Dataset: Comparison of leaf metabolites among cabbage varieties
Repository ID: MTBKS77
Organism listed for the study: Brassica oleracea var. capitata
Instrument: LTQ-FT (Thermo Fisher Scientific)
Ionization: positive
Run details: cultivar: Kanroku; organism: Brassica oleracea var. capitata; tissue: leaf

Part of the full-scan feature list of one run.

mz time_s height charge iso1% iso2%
308.000 520 1.0e4 - - -
610.305 520 7.1e3 - - -
612.207 523 2.4e4 - - -
198.185 523 9.5e3 - - -
607.264 523 6.8e3 - - -
458.093 523 4.8e3 - - -
610.274 525 1.3e4 - - -
223.525 525 9.9e3 - - -
811.400 527 2.0e4 - - -
294.264 527 8.9e3 - - -
811.877 527 5.6e3 - - -
818.912 529 1.2e4 - - -
541.281 529 1.2e4 - - -
1104.702 529 7.3e3 - - -
625.275 531 1.7e4 - - -
224.185 531 1.1e4 - - -
810.452 531 6.4e3 2 85 -
753.065 531 6.0e3 - - -
811.439 531 5.4e3 - - -
382.029 533 1.3e4 - - -
308.084 533 1.0e4 - - -
469.353 535 2.4e4 - - -
381.035 535 1.4e4 - - -
1140.653 535 9.3e3 - - -
249.206 542 2.0e4 - - -
377.068 542 1.3e4 - - -
308.000 542 1.1e4 - - -
614.205 542 5.8e3 - - -
230.990 542 4.9e3 - - -
171.076 544 1.4e4 - - -
378.039 546 2.6e4 - - -
210.059 548 1.4e4 - - -
812.421 548 7.3e3 - - -
224.185 551 1.0e4 - - -
171.076 553 1.8e4 - - -
266.232 555 3.6e4 - - -
259.092 555 1.3e4 - - -
198.185 555 1.1e4 - - -
223.528 555 7.6e3 - - -
811.903 555 6.1e3 - - -
1123.676 557 1.5e4 - - -
382.029 559 1.6e4 - - -
249.206 561 1.9e4 - - -
195.087 561 1.0e4 - - -
309.997 561 9.6e3 - - -
259.092 561 7.8e3 - - -
469.353 564 2.4e4 - - -
308.000 564 1.1e4 - - -
324.207 568 1.0e4 - - -
613.210 568 8.0e3 - - -
612.289 568 7.4e3 - - -
249.206 570 1.7e4 - - -
223.531 570 6.7e3 - - -
540.946 572 2.4e4 - - -
610.295 572 8.4e3 - - -
469.339 572 4.8e3 - - -
195.087 574 7.6e3 - - -
470.356 577 1.3e4 - - -
236.180 577 6.5e3 - - -
391.284 579 9.7e3 - - -
380.036 579 9.1e3 - - -
753.065 579 7.1e3 - - -
610.305 579 5.5e3 - - -
223.525 579 5.0e3 - - -
381.035 581 1.6e4 - - -
382.029 581 9.3e3 - - -
469.353 583 2.5e4 - - -
551.351 585 2.0e4 2 65 -
207.159 585 6.2e3 - - -
249.206 587 1.9e4 - - -
195.087 587 1.1e4 - - -
469.353 594 2.7e4 - - -
1146.753 594 1.4e4 1 84 -
309.997 596 9.8e3 - - -
249.206 598 1.2e4 - - -
198.185 598 9.6e3 - - -
1139.650 600 1.6e4 - - -
224.185 600 9.8e3 - - -
641.269 603 1.3e4 - - -
1102.625 603 1.1e4 - - -
324.207 603 1.0e4 - - -
377.064 605 3.9e4 - - -
195.088 605 1.1e4 - - -
811.877 606 5.4e3 - - -
1120.727 608 2.1e4 - - -
294.263 608 9.5e3 - - -
1104.704 608 6.4e3 - - -
391.284 610 1.1e4 - - -
382.029 612 1.4e4 - - -
171.076 612 1.3e4 - - -
210.060 614 2.7e4 - - -
234.061 614 2.0e4 - - -
631.007 614 1.6e4 - - -
601.046 614 1.3e4 - - -
198.185 614 1.1e4 - - -
402.077 614 9.1e3 - - -
193.034 614 8.4e3 - - -
210.058 616 2.8e4 - - -
210.062 616 2.2e4 - - -
162.076 616 1.7e4 - - -
